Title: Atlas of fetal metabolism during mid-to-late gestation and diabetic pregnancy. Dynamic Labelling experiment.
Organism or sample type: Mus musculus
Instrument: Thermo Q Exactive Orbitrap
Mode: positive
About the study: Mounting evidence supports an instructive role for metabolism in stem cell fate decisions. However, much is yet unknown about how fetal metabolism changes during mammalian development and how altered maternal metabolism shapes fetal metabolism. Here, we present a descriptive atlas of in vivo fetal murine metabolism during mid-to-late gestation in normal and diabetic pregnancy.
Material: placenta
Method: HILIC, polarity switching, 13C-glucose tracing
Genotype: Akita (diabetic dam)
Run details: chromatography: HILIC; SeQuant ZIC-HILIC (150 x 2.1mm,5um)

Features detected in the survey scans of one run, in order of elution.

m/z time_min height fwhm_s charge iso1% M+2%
325.3203 1.80 3.0e5 11 - - -
100.0758 1.80 2.9e5 11 - - -
312.2521 1.80 2.8e5 15 - - -
254.2472 1.80 2.7e5 11 - - -
189.1632 1.80 2.7e5 11 - - -
292.2257 1.80 2.6e5 18 - - -
175.1477 1.80 2.6e5 15 - - -
281.2600 1.80 2.6e5 11 - - -
161.1320 1.80 2.5e5 11 - - -
706.5354 1.80 2.5e5 15 - - -
70.8197 1.80 2.4e5 11 - - -
267.1218 1.80 2.4e5 8 - - -
279.2311 1.80 2.3e5 15 - - -
310.2365 1.80 2.3e5 12 - - -
168.1378 1.80 2.2e5 11 - - -
794.6017 1.80 2.0e5 18 - - -
768.5852 1.80 2.0e5 11 - - -
70.0651 1.80 1.9e5 11 - - -
137.0957 1.80 1.9e5 24 - - -
195.1375 1.80 1.7e5 20 - - -
97.0650 1.80 1.7e5 18 - - -
730.5340 1.80 1.7e5 8 - - -
86.0594 1.80 1.5e5 17 - - -
84.2845 1.80 1.2e5 21 - - -
179.1425 1.80 1.2e5 18 - - -
856.5789 1.80 1.1e5 20 - - -
100.1122 1.80 1.0e5 20 - - -
83.0608 1.80 9.5e4 34 - - -
703.5724 1.85 3.4e6 14 1 45 10
228.2315 1.85 3.2e6 12 1 15 -
200.2004 1.85 2.0e6 9 - - -
283.1167 1.85 9.9e5 12 - - -
701.5565 1.85 9.2e5 14 1 43 -
734.5665 1.85 7.4e5 21 1 40 -
288.2887 1.85 5.4e5 12 - - -
401.1580 1.85 5.2e5 9 - - -
228.1952 1.85 4.5e5 15 1 22 -
243.1825 1.85 4.1e5 12 - - -
454.2912 1.85 3.7e5 9 - - -
316.2833 1.85 2.7e5 9 - - -
276.2311 1.85 2.4e5 12 - - -
158.1536 1.85 2.3e5 18 - - -
119.0490 1.85 2.2e5 12 - - -
86.9511 1.85 1.7e5 17 - - -
428.3721 1.90 1.7e6 9 1 25 -
163.1324 1.90 1.4e6 17 - - -
426.3564 1.90 1.3e6 9 - - -
448.3407 1.90 8.5e5 9 - - -
424.3407 1.90 7.7e5 9 - - -
568.3380 1.90 6.6e5 9 - - -
212.1639 1.90 3.0e5 21 - - -
450.3567 1.90 2.5e5 12 - - -
123.0803 1.90 1.7e5 21 - - -
200.1641 1.90 1.5e5 17 - - -
496.3383 1.95 2.9e7 12 1 27 5
524.3695 1.95 1.7e7 12 1 29 5
520.3385 1.95 3.6e6 12 1 27 -
400.3409 1.95 3.1e6 12 1 25 -
518.3203 1.95 2.7e6 9 - - -
522.3542 1.95 2.4e6 12 1 29 -
544.3378 1.95 2.2e6 12 1 27 -
372.3097 1.95 1.6e6 9 - - -
546.3516 1.95 1.4e6 12 - - -
249.1261 1.95 6.5e5 9 - - -
510.3540 1.95 6.0e5 12 - - -
444.3671 1.95 5.4e5 9 - - -
171.1123 1.95 5.2e5 40 - - -
173.1168 1.95 4.5e5 15 - - -
104.1071 1.95 3.4e5 12 - - -
184.0729 1.95 2.4e5 12 - - -
725.5543 1.95 2.2e5 18 1 46 -
180.1015 1.95 2.2e5 9 - - -
647.4567 1.95 1.2e5 16 1 40 -
370.2940 1.99 1.1e6 12 - - -
416.3358 1.99 7.8e5 9 - - -
158.1172 1.99 5.2e5 12 - - -
217.1541 1.99 5.0e5 12 - - -
120.0807 1.99 4.3e5 12 - - -
239.1383 1.99 2.0e5 27 - - -
204.1226 1.99 2.0e5 9 - - -
166.0860 1.99 2.0e5 9 - - -
141.0907 1.99 1.9e5 12 - - -
237.1227 1.99 1.6e5 9 - - -
172.0964 1.99 1.1e5 9 - - -
203.1386 2.05 2.3e6 13 - - -
344.2785 2.05 5.7e5 9 - - -
86.0968 2.05 3.2e5 13 - - -
233.1490 2.05 2.9e5 10 - - -
99.0555 2.05 2.3e5 10 - - -
196.0967 2.05 1.5e5 10 - - -
212.0946 2.10 5.8e6 35 1 8 4
234.0764 2.10 1.0e6 23 1 7 4
201.1593 2.10 6.7e5 10 1 11 -
148.0423 2.10 5.3e5 20 - - -
184.1329 2.10 4.4e5 13 - - -
170.1172 2.10 3.9e5 13 - - -
300.2886 2.10 2.6e5 19 - - -
332.2420 2.10 1.8e5 10 - - -
194.0842 2.10 1.6e5 41 - - -
219.1333 2.10 1.5e5 10 - - -
144.0652 2.10 1.4e5 10 - - -
205.0637 2.10 1.3e5 10 - - -
190.0494 2.10 1.2e5 16 - - -
128.9533 2.16 5.2e5 75 - - -
104.0707 2.16 1.9e5 68 - - -
258.1691 2.21 1.3e5 52 - - -
181.0256 2.26 2.1e5 16 - - -
298.0957 2.43 3.4e5 23 1 12 5
123.0551 2.65 1.8e7 17 1 7 -
124.0521 2.65 1.4e5 10 1 6 -
154.0494 2.70 1.1e5 23 1 9 -
123.0588 2.70 9.1e4 17 - - -
153.0654 2.82 9.5e5 23 1 7 -
79.0216 2.82 1.0e5 43 - - -
246.1691 2.92 1.1e6 49 1 13 1
134.0267 2.92 1.7e5 33 1 5 -
302.1950 2.92 1.3e5 59 - - -
134.0597 2.92 9.1e4 13 - - -
191.0479 2.98 9.4e4 43 1 9 5
220.1173 3.03 2.5e6 33 1 10 1
141.0654 3.09 1.8e5 45 1 8 -
202.1068 3.09 1.3e5 33 1 10 -
232.1536 3.14 1.0e6 39 1 12 4
240.1010 3.14 5.2e5 26 1 15 66
114.0913 3.14 1.9e5 65 - - -
202.1796 3.20 1.2e5 19 1 12 -
151.0610 3.20 1.0e5 29 1 6 -
104.0707 3.36 1.0e5 78 - - -
268.1030 3.41 2.9e5 26 1 11 -
103.0544 3.41 1.2e5 26 - - -
276.1795 3.47 5.4e5 48 1 13 1
114.0549 3.47 1.5e5 45 1 5 -
136.0614 3.68 5.1e5 22 1 5 -
95.0857 3.68 9.8e4 26 - - -
171.1486 3.78 3.8e5 13 1 10 -
120.0806 3.84 2.4e7 13 1 9 -
166.0857 3.84 1.8e7 13 1 10 -
114.0661 3.84 3.6e6 23 1 4 -
171.1123 3.84 6.4e5 58 - - -
149.0593 3.84 4.1e5 13 - - -
210.0495 3.84 2.2e5 13 - - -
226.0231 3.84 1.5e5 13 - - -
228.0970 3.84 1.4e5 26 1 15 -
219.0968 3.84 1.3e5 29 1 14 5
209.0681 3.84 1.2e5 13 - - -
95.0857 3.84 9.6e4 159 - - -
107.0492 3.84 9.6e4 13 - - -
218.1380 3.89 2.1e6 35 1 19 4
166.0720 3.89 3.5e5 23 1 6 2
114.0912 3.89 1.9e5 16 - - -
198.0867 3.95 1.1e5 26 1 8 -
132.1015 3.95 9.0e4 10 - - -
158.1171 4.00 1.3e7 26 1 9 -
138.0545 4.00 1.6e5 26 1 8 -
241.1537 4.00 1.4e5 64 1 12 -
144.9270 4.05 2.8e5 146 - - -
318.1897 4.05 1.3e5 42 1 18 -
84.0447 4.05 1.2e5 13 - - -
145.0491 4.11 3.6e5 13 - - -
160.9008 4.11 2.5e5 23 - - -
289.1746 4.11 9.6e4 36 1 14 -
137.0454 4.16 5.7e6 20 1 5 -
86.0967 4.16 2.1e6 10 - - -
175.0011 4.16 5.4e5 23 1 5 7
159.0272 4.16 1.7e5 20 - - -
200.1276 4.16 1.7e5 33 1 10 -
162.0755 4.22 5.5e6 16 1 8 1
130.0497 4.22 1.4e6 16 1 7 2
116.0705 4.22 1.0e6 16 1 6 -
192.0649 4.22 3.4e5 16 1 11 -
84.0447 4.22 2.6e5 10 - - -
136.0753 4.22 9.5e4 16 - - -
133.1050 4.27 6.4e5 23 1 2 -
209.0914 4.27 5.1e5 16 1 12 -
112.0506 4.27 2.6e5 23 1 5 -
178.0857 4.27 2.1e5 26 - - -
132.1016 4.33 8.9e6 23 1 0 -
86.0967 4.33 4.2e6 23 1 5 -
250.0500 4.33 7.7e5 29 1 8 7
144.1015 4.38 3.1e7 26 1 0 -
145.1048 4.38 2.3e6 26 1 3 -
256.0958 4.38 1.0e5 19 - - -
262.1639 4.44 2.8e6 29 1 13 1
144.1074 4.44 2.0e5 23 - - -
76.0761 4.44 1.9e5 22 - - -
144.0938 4.44 9.2e4 19 - - -
204.1123 4.49 5.0e5 28 - - -
186.1119 4.49 4.8e5 15 - - -
204.1314 4.49 4.3e5 12 - - -
204.1326 4.49 4.2e5 18 - - -
113.1153 4.49 4.1e5 49 - - -
205.1201 4.49 2.2e5 25 - - -
204.1224 4.54 7.9e7 25 1 11 11
150.0578 4.54 1.9e6 15 1 8 4
307.0426 4.54 1.4e6 12 - - -
133.0314 4.54 1.2e6 15 - - -
145.0490 4.54 6.3e5 31 1 7 9
104.0530 4.54 4.7e5 15 - - -
85.0287 4.54 2.6e5 18 - - -
85.0277 4.54 1.7e5 15 - - -
261.1798 4.59 2.5e5 12 - - -
118.0811 4.64 3.1e6 15 - - -
137.0454 4.64 1.9e6 18 1 7 -
118.0798 4.64 1.0e6 27 - - -
193.1541 4.64 2.2e5 12 - - -
303.1903 4.64 1.3e5 15 - - -
257.1461 4.69 1.8e6 24 1 10 -
321.2007 4.69 1.6e6 18 1 16 12
118.0930 4.69 9.2e5 27 - - -
118.0779 4.69 5.0e5 27 - - -
118.0821 4.74 3.1e6 30 - - -
188.0700 4.74 1.6e6 15 1 14 -
118.0918 4.74 1.3e6 30 1 12 8
140.0678 4.74 1.1e6 21 - - -
205.0965 4.74 6.2e5 15 - - -
118.0943 4.74 4.6e5 24 - - -
78.9561 4.74 9.3e4 71 - - -
235.1644 4.80 3.8e7 24 1 11 1
273.1200 4.80 5.6e6 24 1 11 7
118.0767 4.80 4.4e5 24 - - -
118.0955 4.80 4.4e5 24 - - -
118.1001 4.80 3.9e5 30 - - -
507.2773 4.80 3.8e5 18 - - -
236.1616 4.80 3.0e5 21 - - -
352.2425 4.80 1.9e5 18 - - -
117.9838 4.80 1.8e5 30 - - -
176.0911 4.80 1.3e5 12 - - -
118.0861 4.85 5.6e8 30 1 0 -
119.0894 4.85 3.2e7 30 1 8 -
156.0416 4.85 7.9e6 24 1 5 7
94.9298 4.85 5.9e5 24 - - -
390.1982 4.85 2.3e5 18 - - -
491.3031 4.85 2.2e5 18 - - -
218.1378 4.85 1.1e5 30 - - -
118.0896 4.89 3.1e6 27 - - -
118.0727 4.94 3.0e5 33 - - -
118.1054 4.94 1.9e5 14 - - -
248.1483 4.99 5.5e6 21 1 12 2
112.1121 5.04 4.9e6 78 - - -
114.0914 5.04 2.1e5 120 1 6 -
138.0546 5.09 4.2e6 19 - - -
88.0760 5.09 9.3e4 15 - - -
166.0858 5.14 6.8e5 22 1 9 -
115.0503 5.14 5.3e5 13 1 4 -
133.0605 5.19 3.3e5 23 1 5 -
170.0919 5.25 2.5e6 19 1 8 -
94.9298 5.25 1.5e6 25 - - -
72.0813 5.25 1.3e6 13 1 5 -
124.0867 5.25 5.0e5 19 1 6 -
112.0507 5.25 2.1e5 19 1 3 -
212.0944 5.30 3.5e6 54 1 7 4
72.0813 5.30 1.4e6 10 1 5 -
250.0500 5.30 1.2e6 38 1 7 7
104.0707 5.30 1.0e6 16 1 5 -
144.1015 5.30 4.4e5 19 1 8 -
148.0964 5.30 1.4e5 29 1 6 -
158.1171 5.30 1.2e5 23 - - -
282.0475 5.30 1.1e5 19 1 8 -
188.1275 5.36 1.5e5 23 1 9 -
216.8671 5.36 9.2e4 38 - - -
298.8122 5.41 1.4e5 44 - - -
176.8748 5.47 4.1e6 32 1 1 22
160.9009 5.47 1.4e6 53 1 1 14
314.7860 5.47 1.7e5 26 - - -
232.8409 5.47 1.5e5 23 - - -
130.0860 5.52 1.3e6 16 1 7 -
176.1276 5.52 5.5e5 22 1 8 -
216.1223 5.52 1.5e5 19 1 9 -
147.0436 5.52 1.1e5 10 1 14 -
204.0276 5.52 1.1e5 16 - - -
203.1384 5.52 9.9e4 29 1 9 -
88.0760 5.52 9.5e4 51 - - -
182.0806 5.57 2.2e6 13 1 10 -
136.0753 5.57 1.1e6 13 1 8 -
165.0542 5.57 1.0e6 13 1 9 -
123.0438 5.57 4.7e5 9 1 7 -
166.0719 5.57 3.4e5 19 1 5 -
119.0489 5.57 2.8e5 13 1 8 -
234.1327 5.57 1.9e5 22 1 14 4
257.9918 5.57 1.7e5 13 1 11 10
70.0656 5.63 3.0e5 9 - - -
116.0705 5.68 3.4e7 12 1 0 1
117.0738 5.68 2.0e6 22 1 16 2
112.8958 5.73 4.2e6 16 - - -
114.8931 5.73 1.9e6 16 - - -
116.8907 5.73 2.3e5 16 - - -
96.9220 5.73 1.3e5 16 - - -
152.0562 5.73 1.2e5 35 1 7 -
186.8277 5.73 1.0e5 13 - - -
117.0739 5.78 2.2e6 13 1 15 2
116.0664 5.78 2.6e5 16 - - -
116.0739 5.78 2.2e5 16 - - -
116.0748 5.78 1.8e5 19 - - -
322.0534 5.78 1.2e5 19 1 11 -
160.0964 5.83 2.0e6 22 1 8 -
146.0806 5.83 4.3e5 16 1 9 -
100.0758 5.83 1.0e5 25 - - -
282.1184 5.83 9.6e4 16 - - -
94.9298 5.89 2.3e6 36 - - -
143.0812 5.94 4.8e5 16 - - -
262.1273 5.94 2.5e5 13 1 17 -
144.9270 5.94 1.6e5 36 - - -
259.0914 5.94 1.4e5 13 - - -
370.7520 5.94 1.2e5 22 - - -
160.9010 6.00 2.0e6 30 - - -
175.1070 6.00 6.7e5 13 - - -
314.7860 6.00 3.8e5 24 - - -
162.8986 6.00 3.1e5 36 - - -
232.8409 6.00 2.7e5 27 - - -
174.1481 6.00 2.0e5 16 - - -
176.8747 6.05 8.6e6 27 - - -
178.8727 6.05 1.9e6 27 - - -
298.8122 6.05 2.3e5 24 - - -
190.1432 6.05 1.6e5 16 - - -
216.8669 6.05 1.4e5 22 - - -
316.7842 6.05 1.3e5 24 - - -
300.8101 6.05 1.0e5 19 - - -
162.1008 6.10 9.1e5 26 - - -
162.1348 6.10 8.0e5 20 - - -
162.0907 6.10 6.5e5 24 - - -
162.1250 6.10 6.0e5 23 - - -
96.9279 6.10 4.1e5 33 - - -
162.0949 6.10 2.1e5 23 - - -
354.7784 6.10 9.8e4 22 - - -
162.1189 6.15 5.5e6 20 1 7 74
112.1122 6.15 3.6e6 24 - - -
163.1093 6.15 2.9e6 20 1 8 -
162.1210 6.15 1.9e6 20 1 19 56
102.0915 6.15 1.3e6 20 1 6 -
200.0677 6.15 5.7e5 20 - - -
361.1719 6.15 2.6e5 12 - - -
522.2763 6.15 2.5e5 12 - - -
180.8707 6.15 1.8e5 24 - - -
79.0216 6.15 1.5e5 327 - - -
78.9560 6.15 1.1e5 33 - - -
162.1119 6.19 7.3e8 20 1 8 1
146.1171 6.19 1.1e7 11 1 7 -
348.0677 6.19 8.5e5 11 - - -
103.0391 6.19 8.5e5 20 - - -
274.0911 6.19 7.5e5 14 - - -
310.1117 6.19 4.8e5 11 - - -
386.0234 6.19 4.6e5 9 - - -
292.1014 6.19 4.0e5 14 - - -
101.0598 6.19 2.1e5 20 - - -
160.1330 6.24 9.7e7 20 1 0 -
161.1363 6.24 8.6e6 17 1 3 -
162.1175 6.24 4.4e6 20 1 8 93
323.2162 6.24 2.1e6 17 1 18 -
321.2372 6.24 9.0e5 14 1 19 -
144.1017 6.24 4.1e5 11 1 19 -
85.0279 6.24 1.4e5 11 - - -
85.0261 6.24 1.1e5 24 - - -
120.0654 6.29 3.7e6 11 1 4 -
102.0551 6.29 1.2e6 14 - - -
160.1261 6.29 6.2e5 17 - - -
74.0605 6.29 5.8e5 14 - - -
257.8990 6.29 4.5e5 18 - - -
279.1903 6.29 2.3e5 20 - - -
358.9462 6.29 1.3e5 9 - - -
241.9255 6.33 1.6e5 18 - - -
126.0218 6.38 4.9e7 12 1 2 4
201.9331 6.38 5.7e6 15 - - -
250.0501 6.38 5.2e6 15 1 7 7
163.9771 6.38 4.0e6 12 - - -
251.0357 6.38 2.3e6 12 - - -
364.9028 6.38 1.8e6 15 - - -
539.0198 6.38 1.3e6 9 - - -
185.9592 6.38 9.9e5 15 - - -
148.0035 6.38 9.6e5 15 - - -
203.9316 6.38 7.2e5 15 - - -
451.9610 6.38 6.7e5 12 - - -
414.0055 6.38 6.6e5 12 - - -
288.9914 6.38 5.5e5 12 - - -
366.9001 6.38 4.6e5 12 - - -
326.9470 6.38 4.2e5 12 - - -
348.9288 6.38 3.4e5 12 - - -
167.0478 6.38 3.4e5 9 - - -
527.8725 6.38 2.8e5 12 - - -
127.0193 6.38 2.2e5 12 - - -
191.1022 6.38 2.1e5 9 - - -
511.8996 6.38 1.8e5 12 - - -
110.0072 6.38 1.2e5 9 - - -
259.8973 6.38 9.4e4 18 - - -
413.0199 6.43 4.4e5 15 - - -
276.1542 6.43 4.1e5 16 1 11 -
100.0759 6.43 3.5e5 16 - - -
87.0444 6.43 1.0e5 16 - - -
118.0862 6.49 9.0e6 35 1 5 -
116.0706 6.49 2.1e5 25 - - -
178.1067 6.49 1.1e5 16 - - -
156.0764 6.54 1.4e7 19 1 7 -
110.0713 6.54 4.5e6 19 1 5 -
194.0321 6.54 1.7e5 19 - - -
157.0735 6.54 1.4e5 16 - - -
88.0760 6.54 9.1e4 19 - - -
252.9501 6.59 2.7e5 13 - - -
176.1276 6.65 7.9e5 16 1 8 -
144.9271 6.65 1.3e5 28 - - -
348.0688 6.70 3.1e6 13 1 10 2
386.0244 6.70 5.0e5 13 1 12 6
